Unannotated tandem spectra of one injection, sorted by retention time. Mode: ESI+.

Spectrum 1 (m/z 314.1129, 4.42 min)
97.028 [27]
98.030 [2]
119.035 [3]
136.062 [100]
136.086 [3]
137.046 [5]
137.064 [4]
137.070 [3]
143.017 [3]
148.063 [3]
164.057 [12]
178.072 [6]
179.035 [5]
250.095 [3]
278.070 [4]
296.082 [9]
297.080 [2]

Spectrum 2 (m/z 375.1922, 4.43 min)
129.069 [22]
130.050 [18]
130.066 [59]
145.081 [19]
156.080 [34]
156.089 [19]
157.089 [20]
159.093 [39]
168.077 [23]
168.081 [34]
168.085 [19]
182.085 [29]
183.090 [95]
185.107 [100]
185.123 [34]
186.107 [37]
229.095 [52]
230.103 [28]
246.124 [34]
331.180 [22]
332.201 [21]
356.147 [18]

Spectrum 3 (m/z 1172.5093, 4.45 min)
163.060 [32]
163.068 [22]
163.083 [13]
183.090 [60]
224.116 [29]
314.093 [20]
325.114 [100]
326.128 [12]
345.140 [35]
401.172 [12]
484.232 [13]
487.170 [24]
655.938 [15]
717.078 [13]
777.694 [14]
792.277 [16]
870.515 [14]
924.162 [12]
988.171 [14]
998.142 [13]
999.066 [13]
1131.462 [15]

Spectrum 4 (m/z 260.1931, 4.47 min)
84.081 [48]
97.074 [22]
113.961 [25]
116.948 [22]
130.047 [22]
136.948 [29]
141.959 [64]
153.959 [60]
158.990 [22]
159.968 [42]
162.985 [21]
174.963 [21]
176.115 [22]
176.983 [100]
177.979 [64]
183.989 [27]
185.068 [24]
186.938 [21]
191.003 [24]
194.995 [39]
219.066 [27]
222.990 [32]

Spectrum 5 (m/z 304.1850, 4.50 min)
106.059 [4]
113.063 [10]
116.039 [4]
134.067 [4]
140.016 [7]
148.010 [4]
170.085 [8]
171.091 [19]
173.071 [4]
193.097 [4]
201.102 [100]
201.130 [9]
201.951 [5]
202.104 [12]
205.154 [4]
222.017 [4]
260.109 [4]
260.174 [35]
261.176 [7]
261.179 [8]
266.107 [5]
291.169 [4]

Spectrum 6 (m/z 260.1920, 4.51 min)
108.958 [34]
118.945 [34]
125.102 [27]
130.046 [49]
135.949 [41]
136.950 [24]
145.046 [42]
153.956 [64]
158.975 [41]
159.971 [100]
162.093 [24]
164.982 [44]
176.983 [86]
176.994 [54]
179.003 [51]
182.093 [24]
186.992 [44]
194.993 [31]
205.996 [24]
215.132 [28]
241.115 [25]
241.217 [24]

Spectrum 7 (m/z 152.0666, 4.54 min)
79.054 [11]
94.043 [14]
94.904 [8]
110.035 [100]
111.040 [16]
119.063 [13]
128.046 [20]
134.042 [13]
135.028 [82]
135.095 [7]
135.143 [3]
136.035 [27]
137.095 [10]
144.184 [5]

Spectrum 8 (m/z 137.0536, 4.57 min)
82.040 [8]
82.047 [8]
91.055 [8]
92.027 [7]
94.041 [42]
109.013 [6]
109.060 [7]
110.035 [100]
110.092 [8]
111.049 [9]
119.034 [54]
120.934 [4]
122.121 [2]
128.856 [4]
128.997 [10]

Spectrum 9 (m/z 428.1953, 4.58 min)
96.045 [12]
136.062 [100]
136.073 [15]
152.051 [10]
152.060 [13]
156.064 [10]
159.088 [10]
162.047 [10]
175.085 [13]
203.094 [18]
208.054 [10]
238.081 [11]
247.069 [12]
256.086 [12]
266.109 [15]
268.104 [14]
298.112 [11]
344.124 [73]
356.116 [12]
374.138 [31]
392.148 [63]
410.152 [42]

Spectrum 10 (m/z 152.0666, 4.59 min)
80.031 [7]
82.043 [3]
107.029 [6]
107.037 [5]
109.052 [22]
110.033 [75]
110.046 [13]
110.882 [3]
128.045 [14]
129.044 [6]
129.054 [2]
134.046 [8]
134.076 [8]
135.032 [100]
136.031 [6]
136.072 [7]
152.067 [29]

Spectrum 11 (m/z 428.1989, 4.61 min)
84.045 [15]
130.062 [21]
133.071 [22]
136.062 [100]
137.070 [24]
147.092 [22]
149.073 [16]
152.055 [31]
175.085 [41]
208.053 [19]
208.063 [21]
208.096 [22]
220.057 [31]
222.083 [17]
239.075 [30]
247.070 [36]
253.963 [16]
344.125 [85]
345.123 [22]
392.145 [42]
393.147 [31]
410.149 [38]

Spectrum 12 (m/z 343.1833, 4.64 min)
84.043 [48]
84.078 [27]
86.063 [73]
98.059 [27]
103.089 [29]
130.042 [34]
130.053 [30]
143.052 [28]
155.052 [28]
163.052 [27]
169.101 [45]
175.060 [29]
214.119 [45]
216.130 [31]
230.135 [32]
241.074 [100]
245.089 [30]
298.144 [50]
301.076 [31]
310.137 [31]
326.135 [39]
332.149 [28]
